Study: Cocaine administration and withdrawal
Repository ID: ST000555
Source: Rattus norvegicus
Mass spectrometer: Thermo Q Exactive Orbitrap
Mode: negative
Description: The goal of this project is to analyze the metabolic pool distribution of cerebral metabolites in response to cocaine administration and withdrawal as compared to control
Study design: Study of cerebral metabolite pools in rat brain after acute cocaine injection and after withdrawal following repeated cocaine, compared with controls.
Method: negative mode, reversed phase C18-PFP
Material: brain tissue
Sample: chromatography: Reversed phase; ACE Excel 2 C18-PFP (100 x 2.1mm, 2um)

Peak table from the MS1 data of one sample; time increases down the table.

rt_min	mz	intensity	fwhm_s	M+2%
5.44	589.4	1.4e4	2	-
5.44	811.7	9.3e3	5	-
5.45	392.4	3.2e4	8	-
5.45	903.4	2.7e4	6	-
5.45	947.5	1.8e4	4	-
5.45	956.9	1.5e4	5	-
5.45	649.6	1.5e4	2	-
5.45	85.1	8.9e3	3	-
5.45	392.0	3.2e4	4	-
5.45	792.3	3.1e4	2	-
5.45	325.5	2.3e4	4	-
5.45	610.0	1.6e4	6	-
5.46	953.9	3.7e4	2	-
5.46	929.2	3.2e4	2	-
5.46	477.5	3.0e4	2	-
5.46	909.4	2.6e4	3	-
5.46	482.5	2.3e4	5	-
5.46	397.6	1.8e4	3	-
5.46	685.8	1.8e4	2	-
5.46	502.4	1.8e4	3	-
5.46	798.5	1.7e4	6	-
5.46	731.3	1.7e4	2	-
5.46	922.3	1.6e4	3	-
5.46	723.3	1.0e4	2	-
5.47	661.5	3.8e4	2	-
5.47	377.2	3.7e4	3	-
5.47	952.0	3.5e4	3	-
5.47	311.4	3.5e4	1	-
5.47	390.4	3.2e4	3	-
5.47	372.8	3.0e4	3	-
5.47	246.3	2.8e4	3	-
5.47	960.9	2.7e4	3	-
5.47	786.3	2.4e4	6	-
5.47	958.3	2.4e4	5	-
5.47	623.2	2.3e4	2	-
5.47	398.4	2.3e4	6	-
5.47	410.5	1.8e4	4	-
5.47	481.6	2.8e4	4	-
5.47	615.1	2.8e4	2	-
5.47	452.5	2.3e4	3	-
5.47	682.6	2.1e4	6	-
5.47	924.5	1.9e4	3	-
5.47	757.2	1.6e4	4	-
5.47	576.2	9.1e3	3	-
5.47	797.5	8.3e3	4	-
5.48	649.7	2.8e4	2	-
5.48	668.3	2.7e4	2	-
5.48	780.5	2.2e4	5	-
5.48	926.2	1.9e4	2	-
5.48	538.7	1.7e4	3	-
5.48	791.7	1.6e4	2	-
5.48	356.3	1.1e4	4	-
5.49	427.1	2.6e4	2	-
5.49	376.5	2.4e4	4	-
5.49	844.3	1.7e4	3	-
5.49	913.1	1.7e4	3	-
5.49	413.3	1.0e4	3	-
5.49	818.7	3.5e4	3	-
5.49	916.4	2.9e4	5	-
5.49	828.4	1.8e4	5	-
5.49	865.2	1.8e4	5	-
5.49	869.0	1.7e4	6	-
5.49	686.4	1.6e4	3	-
5.49	404.4	1.3e4	2	-
5.49	971.7	1.2e4	2	-
5.49	920.6	1.2e4	3	-
5.49	745.7	9.7e3	3	-
5.49	955.9	8.2e3	2	-
5.50	794.5	1.8e4	3	-
5.50	866.8	1.5e4	2	-
5.50	555.5	1.5e4	4	-
5.50	896.1	1.4e4	2	-
5.50	291.2	1.1e4	2	-
5.50	842.3	1.0e4	3	-
5.50	361.3	1.0e4	1	-
5.50	164.1	1.0e4	2	-
5.50	299.2	1.0e4	6	-
5.50	955.3	8.3e3	4	-
5.50	420.4	5.4e3	3	-
5.51	914.1	2.9e4	4	-
5.51	672.7	2.1e4	7	-
5.51	630.7	1.8e4	6	-
5.51	576.8	1.4e4	2	-
5.51	960.2	1.4e4	2	-
5.51	327.4	1.4e4	2	-
5.51	301.4	1.3e4	2	-
5.51	221.1	1.3e4	2	-
5.51	652.9	7.7e3	3	-
5.51	688.1	7.5e3	2	-
5.51	670.9	5.8e3	4	-
5.51	339.3	2.6e4	3	-
5.51	398.9	2.0e4	4	-
5.51	830.6	1.9e4	6	-
5.51	785.7	1.7e4	2	-
5.51	784.7	1.6e4	4	-
5.51	716.4	1.1e4	2	-
5.51	237.3	9.1e3	2	-
5.51	589.4	8.9e3	2	-
5.51	524.5	8.4e3	3	-
5.51	675.5	8.0e3	4	-
